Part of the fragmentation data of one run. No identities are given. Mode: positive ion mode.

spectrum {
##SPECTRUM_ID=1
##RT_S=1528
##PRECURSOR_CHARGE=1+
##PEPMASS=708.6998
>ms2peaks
273.0862  5.89;
322.0421  40.40;
337.2042  18.51;
367.3546  9.96;
373.2354  21.08;
382.2641  8.03;
409.4476  23.03;
463.2637  15.83;
565.7101  23.32;
582.5513  21.29;
592.5651  2.06;
594.4538  26.02;
611.5185  3.12;
630.5288  13.70;
632.7184  100.00;
647.4868  2.51;
650.5449  18.92;
652.1561  31.76;
659.7883  5.24;
675.6974  16.21;
683.7770  27.33;
691.8558  12.38
}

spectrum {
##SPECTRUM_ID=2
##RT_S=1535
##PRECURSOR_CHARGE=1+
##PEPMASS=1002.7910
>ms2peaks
400.8626  5.34;
456.4529  4.50;
476.3776  9.20;
504.4319  15.89;
522.4247  9.06;
605.6368  6.91;
657.7761  10.43;
720.6362  20.80;
738.5785  54.34;
746.5966  5.12;
748.6008  7.03;
766.6592  12.99;
819.8200  13.69;
868.7731  4.82;
870.7968  5.16;
881.9286  5.17;
900.8745  6.33;
911.7612  4.99;
912.5754  18.89;
921.1259  6.05;
941.9051  5.26;
942.7491  8.92;
970.8191  4.58;
983.7542  100.00;
984.8711  67.96;
985.6285  14.71;
994.4020  5.54;
997.4255  8.08
}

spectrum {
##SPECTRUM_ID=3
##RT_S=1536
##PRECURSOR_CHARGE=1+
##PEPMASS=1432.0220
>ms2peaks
575.5792  13.65;
694.6901  13.61;
823.5818  34.74;
825.5043  20.06;
829.5153  29.44;
839.5222  86.10;
843.6702  49.50;
853.7279  94.65;
855.6372  17.88;
856.7850  22.13;
857.5885  100.00;
864.7655  37.13;
871.5320  55.85;
881.6995  44.81;
883.4517  9.78;
884.8489  13.22;
885.6678  20.40;
893.7405  25.03;
1085.9606  26.52;
1127.6094  21.83;
1153.7003  21.19;
1175.8976  32.46;
1316.3607  13.19;
1334.0233  12.94;
1375.3488  16.78;
1396.1968  10.04;
1413.3684  35.71;
1414.7660  13.74
}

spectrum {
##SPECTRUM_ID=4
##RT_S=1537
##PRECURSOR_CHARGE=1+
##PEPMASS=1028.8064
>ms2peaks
399.4873  3.35;
476.2408  3.40;
504.2701  32.06;
521.4479  3.07;
522.4355  13.61;
685.1031  5.40;
746.6028  14.56;
748.3271  3.07;
758.6505  2.25;
764.6251  100.00;
792.5452  3.79;
813.4935  3.29;
842.9564  3.19;
845.0329  6.94;
845.7756  22.42;
888.5302  7.51;
896.6113  2.38;
925.9503  3.38;
939.5385  2.43;
943.5336  4.36;
946.7643  5.64;
966.3614  3.85;
968.7130  38.45;
969.7238  17.38;
998.3082  6.88;
999.0034  4.50;
1011.4614  3.86;
1028.8049  53.32
}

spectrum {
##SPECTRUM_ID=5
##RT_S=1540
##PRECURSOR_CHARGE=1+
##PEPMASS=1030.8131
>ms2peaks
441.4806  25.15;
463.3112  27.76;
505.5713  39.70;
506.3986  84.59;
522.5330  30.38;
569.4343  50.86;
747.6728  49.77;
748.5037  43.08;
765.6853  88.95;
766.6068  50.38;
776.8766  26.80;
847.8926  33.70;
885.9812  29.96;
888.6946  24.04;
940.8425  29.08;
945.6298  23.29;
948.8897  30.09;
963.0276  29.30;
970.9665  64.62;
972.7972  30.23;
983.8398  25.60;
984.7319  29.74;
987.6329  41.24;
988.7820  20.15;
997.7822  53.83;
1011.8690  100.00;
1012.8228  65.38;
1013.8392  49.40
}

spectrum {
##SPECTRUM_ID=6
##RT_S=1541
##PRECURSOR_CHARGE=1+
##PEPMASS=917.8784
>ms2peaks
268.3009  4.69;
338.3066  8.98;
367.3331  100.00;
605.6003  42.97;
618.5953  2.59;
917.8789  37.50
}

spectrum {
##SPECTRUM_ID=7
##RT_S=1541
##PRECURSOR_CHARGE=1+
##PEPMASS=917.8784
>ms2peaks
605.9059  100.00;
618.6257  2.64;
899.8620  15.45
}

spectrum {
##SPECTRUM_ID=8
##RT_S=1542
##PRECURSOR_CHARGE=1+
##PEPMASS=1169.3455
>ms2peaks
429.3395  20.62;
565.4145  20.07;
788.3934  13.02;
815.8542  20.52;
843.1429  12.45;
872.9824  17.75;
873.8940  11.90;
884.7772  12.21;
900.6257  28.32;
906.1094  17.02;
933.1381  12.43;
1013.9113  20.59;
1025.9976  11.72;
1052.0498  54.35;
1052.9811  14.29;
1053.7448  45.02;
1096.0731  12.95;
1101.9094  24.73;
1103.0032  15.77;
1109.6024  31.59;
1115.5281  12.31;
1120.6681  18.26;
1124.5493  15.19;
1130.7943  12.18;
1135.8960  16.14;
1141.5452  19.60;
1152.8523  100.00;
1153.9279  38.65
}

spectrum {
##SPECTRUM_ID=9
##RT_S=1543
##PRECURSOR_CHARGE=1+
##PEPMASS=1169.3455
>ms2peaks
441.3721  13.11;
681.5751  16.85;
797.7635  12.82;
804.9516  16.32;
808.6946  13.46;
854.8454  17.47;
881.0097  33.26;
898.5542  19.39;
1002.2815  14.55;
1023.8912  13.30;
1024.8932  42.89;
1025.9736  27.56;
1027.1051  16.65;
1037.2178  16.49;
1039.2474  16.69;
1050.8905  90.44;
1051.9774  46.01;
1053.0996  11.65;
1084.0713  12.22;
1084.8794  25.12;
1088.0748  17.86;
1113.7003  11.70;
1123.1294  12.31;
1123.9446  16.16;
1125.8292  16.43;
1138.8785  15.12;
1150.9263  69.14;
1151.9178  100.00
}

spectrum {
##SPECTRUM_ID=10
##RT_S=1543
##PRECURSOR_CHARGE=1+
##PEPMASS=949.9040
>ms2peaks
132.0661  2.01;
268.3010  6.82;
338.3067  16.21;
399.3596  100.00;
605.6005  73.24;
949.9069  3.68
}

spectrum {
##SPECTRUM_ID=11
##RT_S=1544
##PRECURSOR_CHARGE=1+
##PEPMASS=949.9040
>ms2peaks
268.2908  4.04;
605.5623  79.30;
606.1683  100.00;
931.8935  2.50
}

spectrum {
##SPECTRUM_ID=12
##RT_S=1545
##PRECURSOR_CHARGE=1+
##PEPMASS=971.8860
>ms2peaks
634.6948  1.01;
841.0094  1.90;
896.0119  1.53;
940.0111  37.55;
941.0076  21.03;
954.0246  1.64;
955.0142  1.20;
971.8907  100.00
}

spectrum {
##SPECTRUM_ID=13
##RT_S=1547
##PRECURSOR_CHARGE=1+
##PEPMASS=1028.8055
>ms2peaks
442.2626  15.80;
504.1669  61.69;
522.4583  27.47;
687.6028  21.10;
744.9906  23.51;
746.6769  23.16;
748.8786  16.02;
764.5139  100.00;
771.8220  18.85;
792.6483  20.60;
854.8842  43.06;
886.3377  16.50;
912.7200  25.92;
915.2389  21.60;
946.8221  68.74;
966.7337  15.95;
968.9166  74.98;
969.8410  43.08;
970.9260  24.63;
982.9634  45.28;
990.9301  16.75;
995.8493  89.14;
996.8133  75.11;
997.6935  15.95;
998.9880  81.35;
1010.2296  20.84;
1010.9379  71.22;
1011.9840  22.19
}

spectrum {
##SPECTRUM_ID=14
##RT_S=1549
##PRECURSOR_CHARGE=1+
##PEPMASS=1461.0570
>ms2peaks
297.0497  10.49;
561.4099  15.51;
575.5111  24.59;
576.3651  13.39;
589.7650  16.57;
590.5513  22.50;
732.3855  9.53;
839.5414  14.35;
853.4321  22.80;
854.5289  39.57;
857.4615  9.78;
858.7544  20.06;
867.5134  37.74;
868.5436  56.96;
871.6039  75.22;
872.6154  56.22;
882.5358  8.91;
885.4685  88.41;
886.5912  100.00;
898.6711  9.36;
900.4700  23.80;
1050.9595  8.96;
1178.8313  12.88;
1193.0940  10.49;
1325.5321  11.32;
1401.5389  14.33;
1402.6429  10.59;
1443.0443  26.68
}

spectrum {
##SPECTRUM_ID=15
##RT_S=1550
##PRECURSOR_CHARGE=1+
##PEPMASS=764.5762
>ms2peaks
183.9981  5.18;
247.2230  3.09;
268.2851  10.02;
397.0615  2.96;
448.3334  3.35;
465.4288  4.54;
493.4585  6.19;
496.7622  6.83;
497.5810  55.57;
511.3604  3.99;
521.5422  6.05;
551.5157  3.38;
623.5054  7.19;
640.6863  7.48;
663.5027  16.05;
674.6946  2.97;
696.6194  5.12;
704.6630  6.21;
705.3817  3.21;
706.6041  3.19;
720.7530  2.88;
729.5916  6.63;
737.0067  3.61;
745.6045  50.59;
746.5352  100.00;
747.4609  12.04;
748.4527  15.15;
764.5747  55.66
}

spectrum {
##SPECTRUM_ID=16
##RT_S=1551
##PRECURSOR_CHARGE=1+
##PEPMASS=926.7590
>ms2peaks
399.3774  6.22;
492.4747  3.48;
504.4061  24.54;
522.4681  9.44;
573.2742  5.00;
581.8769  6.60;
613.9766  3.78;
623.1697  3.94;
625.5453  5.86;
626.6567  5.29;
643.0283  6.47;
643.7155  20.88;
644.5438  24.54;
645.4872  4.81;
662.5289  65.83;
671.8416  6.23;
672.6500  9.55;
674.4893  11.13;
743.7230  15.44;
812.6078  4.45;
828.6378  3.45;
866.3707  4.58;
867.5657  34.92;
868.8348  12.59;
907.8683  7.83;
908.8476  26.80;
909.8013  4.34;
926.7689  100.00
}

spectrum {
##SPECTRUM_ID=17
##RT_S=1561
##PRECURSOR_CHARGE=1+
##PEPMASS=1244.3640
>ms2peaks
585.7071  8.46;
587.4186  23.01;
613.6068  11.74;
614.4283  11.72;
634.5972  12.37;
675.6712  6.46;
691.7691  7.51;
803.1970  9.03;
832.7004  19.59;
854.7018  8.37;
863.6766  4.92;
864.8719  4.96;
896.7673  21.94;
922.1248  17.97;
922.7601  19.19;
923.6295  12.96;
1083.9941  20.34;
1103.2263  27.29;
1113.9182  30.35;
1127.0801  8.27;
1160.9019  20.56;
1186.1814  9.59;
1187.6783  9.19;
1216.2106  5.30;
1225.8840  17.08;
1226.8344  100.00;
1227.9691  57.86;
1229.0875  27.27
}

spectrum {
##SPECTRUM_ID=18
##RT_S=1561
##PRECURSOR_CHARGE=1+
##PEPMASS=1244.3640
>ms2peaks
585.6081  90.82;
622.4292  23.19;
682.6964  15.14;
803.9357  12.05;
896.8332  18.17;
902.5458  37.15;
905.7003  29.72;
922.9883  13.06;
923.9101  37.87;
924.8655  35.93;
953.7759  11.53;
969.5296  31.80;
971.7206  43.88;
983.9293  11.20;
1052.9453  20.91;
1101.1442  35.10;
1112.1399  16.08;
1116.5981  11.68;
1162.0543  25.70;
1179.9778  11.24;
1184.1056  41.65;
1186.3549  28.67;
1192.4568  22.15;
1215.7130  23.36;
1225.2998  36.19;
1226.2502  100.00;
1227.3010  92.13;
1241.8085  16.32
}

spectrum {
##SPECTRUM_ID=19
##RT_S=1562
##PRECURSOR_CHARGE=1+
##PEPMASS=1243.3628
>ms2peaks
521.2549  17.28;
559.2755  9.35;
621.0709  23.21;
621.8770  13.09;
717.6898  9.05;
775.6989  8.99;
802.6266  16.32;
863.6929  8.39;
903.3253  26.54;
904.5276  42.60;
905.4467  14.67;
922.6547  24.14;
923.9449  29.23;
924.9066  7.44;
1111.0156  8.52;
1125.6812  8.78;
1158.5651  20.83;
1174.9938  7.60;
1182.8475  17.62;
1184.1219  27.10;
1184.9541  12.60;
1186.1240  13.17;
1207.4718  17.04;
1209.1139  8.18;
1224.3223  22.22;
1225.3755  77.45;
1226.1193  100.00;
1227.1122  7.66
}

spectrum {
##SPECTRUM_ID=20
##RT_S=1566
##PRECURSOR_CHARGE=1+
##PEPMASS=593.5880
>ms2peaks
113.0982  7.98;
127.1057  16.09;
141.1627  20.39;
155.1767  19.71;
169.1314  23.91;
207.2063  11.88;
211.2467  8.23;
225.1739  29.22;
263.1985  25.20;
281.1823  90.14;
291.2928  10.91;
295.2003  8.58;
297.2876  7.50;
309.3220  100.00;
310.3387  54.39;
313.3843  7.95;
322.2281  11.93;
327.2993  30.59;
337.4044  18.86;
353.4171  60.50;
511.3341  10.14;
525.0099  8.65;
533.2842  12.79;
534.1543  7.51;
535.2765  13.65;
565.6780  9.19;
575.4404  87.79;
576.3984  11.65
}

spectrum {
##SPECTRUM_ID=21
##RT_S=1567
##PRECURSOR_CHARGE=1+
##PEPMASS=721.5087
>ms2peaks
184.0617  100.00;
185.0583  19.10;
338.4157  19.70;
366.3534  25.65;
397.2949  42.16;
410.3551  18.28;
437.1979  16.71;
442.7814  14.60;
462.4578  21.20;
463.3840  17.77;
465.3945  22.37;
491.4643  18.64;
492.5071  26.34;
495.6614  21.66;
520.5455  14.28;
546.6339  18.61;
547.7061  31.67;
548.5671  16.01;
595.4191  53.38;
597.6251  15.98;
623.6486  26.12;
633.4125  16.60;
636.4310  19.82;
661.5457  38.01;
663.5620  32.17;
702.6570  38.65;
703.7037  74.99;
704.7297  14.42
}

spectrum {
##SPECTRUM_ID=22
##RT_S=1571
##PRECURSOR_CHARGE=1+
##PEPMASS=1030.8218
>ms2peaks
445.3313  5.13;
501.4247  3.77;
504.3665  24.63;
522.3773  5.54;
692.5579  4.00;
708.9373  3.99;
717.5220  3.91;
746.7162  4.67;
748.6300  19.93;
766.5410  100.00;
847.7851  13.73;
890.2934  4.39;
927.2603  3.95;
929.9274  3.94;
944.7706  4.19;
948.8164  40.22;
962.8468  51.98;
970.1540  8.22;
970.9004  19.63;
971.8634  13.15;
972.8483  6.17;
984.0482  4.49;
984.6572  6.75;
988.7890  8.77;
1000.8970  10.58;
1011.9274  11.83;
1012.8795  16.82;
1013.7224  10.18
}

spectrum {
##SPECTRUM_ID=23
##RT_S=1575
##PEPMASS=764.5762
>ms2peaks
465.4034  49.85;
467.4341  37.43;
491.4609  28.34;
493.4705  100.00;
495.5306  4.40;
497.5322  4.30;
507.6005  2.80;
519.4451  33.84;
521.4562  41.80;
523.4958  6.55;
547.4845  34.28;
549.4987  32.57;
575.5072  34.33;
577.5468  10.31;
603.5465  19.85;
729.6282  2.26;
745.6003  13.99;
746.6350  18.20;
747.6795  21.40
}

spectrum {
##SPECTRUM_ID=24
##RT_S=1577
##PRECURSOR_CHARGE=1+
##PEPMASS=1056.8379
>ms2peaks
442.4027  4.06;
480.3534  5.47;
504.3320  21.64;
707.6267  5.90;
773.5408  3.88;
774.6618  11.84;
792.6479  36.08;
803.6053  7.03;
804.6225  10.66;
871.8052  9.20;
872.9362  14.87;
873.8998  19.35;
931.8850  3.80;
938.4617  3.77;
940.8963  4.49;
945.2220  4.22;
954.9282  3.96;
971.5627  7.05;
974.4586  12.53;
975.0696  6.37;
988.8260  20.97;
994.8401  5.91;
995.7791  13.75;
996.7438  100.00;
997.7439  45.87;
998.7150  4.58;
1038.1099  10.25;
1038.9563  21.64
}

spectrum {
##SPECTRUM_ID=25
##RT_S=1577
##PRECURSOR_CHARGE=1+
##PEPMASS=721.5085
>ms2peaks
184.0501  87.68;
185.0977  26.28;
338.3851  22.63;
366.3389  13.55;
380.4231  23.23;
397.3049  40.99;
437.2841  18.07;
438.3021  17.42;
465.2916  10.55;
468.2354  16.62;
551.4495  20.31;
571.2747  13.64;
574.9106  14.42;
581.1044  30.60;
595.4138  100.00;
597.5919  24.04;
605.1721  11.12;
623.6432  13.02;
629.6115  15.06;
636.3298  19.00;
639.4388  20.04;
661.1337  28.02;
661.7814  17.39;
663.5190  50.22;
693.1850  12.44;
702.8456  47.31;
703.7054  50.18;
704.7105  14.21
}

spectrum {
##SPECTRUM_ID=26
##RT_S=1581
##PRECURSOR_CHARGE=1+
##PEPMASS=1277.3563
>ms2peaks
267.1152  12.18;
267.9954  8.86;
268.8754  10.61;
281.0137  49.12;
281.9874  21.48;
341.0654  64.75;
342.0620  27.91;
343.0366  11.79;
355.0259  78.71;
356.1589  35.01;
357.1064  28.08;
415.2500  16.03;
416.9456  13.00;
429.1815  100.00;
430.1640  82.86;
431.0594  42.72;
502.9260  28.98;
504.0607  40.41;
505.1524  47.41;
576.9600  9.05;
617.8335  8.89;
1021.6902  9.06;
1189.1989  9.19;
1206.2184  9.25;
1243.3306  12.07;
1244.9324  21.40;
1260.4264  18.87;
1261.3151  9.93
}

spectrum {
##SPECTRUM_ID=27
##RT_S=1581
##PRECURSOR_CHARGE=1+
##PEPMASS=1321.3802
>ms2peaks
682.2792  41.01;
688.3035  26.31;
952.6539  18.04;
1067.5876  13.81;
1159.7262  48.18;
1217.1534  21.73;
1261.1222  84.05;
1268.2306  54.41;
1278.9685  100.00;
1288.1221  30.26;
1303.8704  50.64
}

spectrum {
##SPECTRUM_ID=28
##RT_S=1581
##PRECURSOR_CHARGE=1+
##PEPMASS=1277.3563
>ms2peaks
281.0938  33.13;
282.1551  20.91;
325.1190  9.22;
327.0127  9.77;
341.0091  32.35;
342.0972  14.98;
355.1295  100.00;
356.1678  62.55;
416.0002  11.99;
429.1611  75.98;
430.1739  23.01;
503.1645  40.94;
504.1995  10.31;
577.1309  13.11;
590.4193  11.48;
617.9463  9.11;
1021.1403  9.05;
1036.7194  15.45;
1148.0887  7.57;
1195.0782  7.60;
1216.9395  7.45;
1224.2385  26.29;
1224.9319  8.59;
1242.2753  7.93;
1243.5267  14.51;
1248.4575  9.36;
1259.0609  22.69;
1260.2068  15.78
}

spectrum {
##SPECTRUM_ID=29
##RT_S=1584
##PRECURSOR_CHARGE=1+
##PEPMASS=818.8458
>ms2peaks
533.6120  2.23;
551.6088  100.00;
552.2877  67.68;
605.6271  22.88;
800.8389  2.21
}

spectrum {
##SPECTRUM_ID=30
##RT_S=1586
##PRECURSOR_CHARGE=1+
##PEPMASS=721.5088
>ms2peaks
184.0471  100.00;
185.0939  22.49;
338.3850  20.17;
340.3847  16.60;
364.3732  29.21;
365.2086  14.23;
397.3670  55.37;
425.0279  18.11;
437.1403  16.53;
453.1676  25.39;
468.3517  16.70;
581.6399  47.55;
595.4086  39.27;
597.5148  28.97;
633.5510  17.78;
638.6522  19.86;
639.4023  97.66;
652.2681  23.56;
653.4482  14.43;
661.3251  46.14;
663.4941  64.37;
664.6672  13.65;
675.9166  16.89;
686.5714  13.50;
702.2048  18.13;
702.8463  67.33;
703.7340  70.83;
704.3625  18.90
}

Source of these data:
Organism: Homo sapiens
Mass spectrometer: LTQ Orbitrap Velos
Study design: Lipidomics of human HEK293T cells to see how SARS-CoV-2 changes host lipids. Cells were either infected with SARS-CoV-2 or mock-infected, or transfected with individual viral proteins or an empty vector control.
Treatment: viral protein orf9c plasmid
Time: 48 h
Strain: HEK293T
Material: cells
Title: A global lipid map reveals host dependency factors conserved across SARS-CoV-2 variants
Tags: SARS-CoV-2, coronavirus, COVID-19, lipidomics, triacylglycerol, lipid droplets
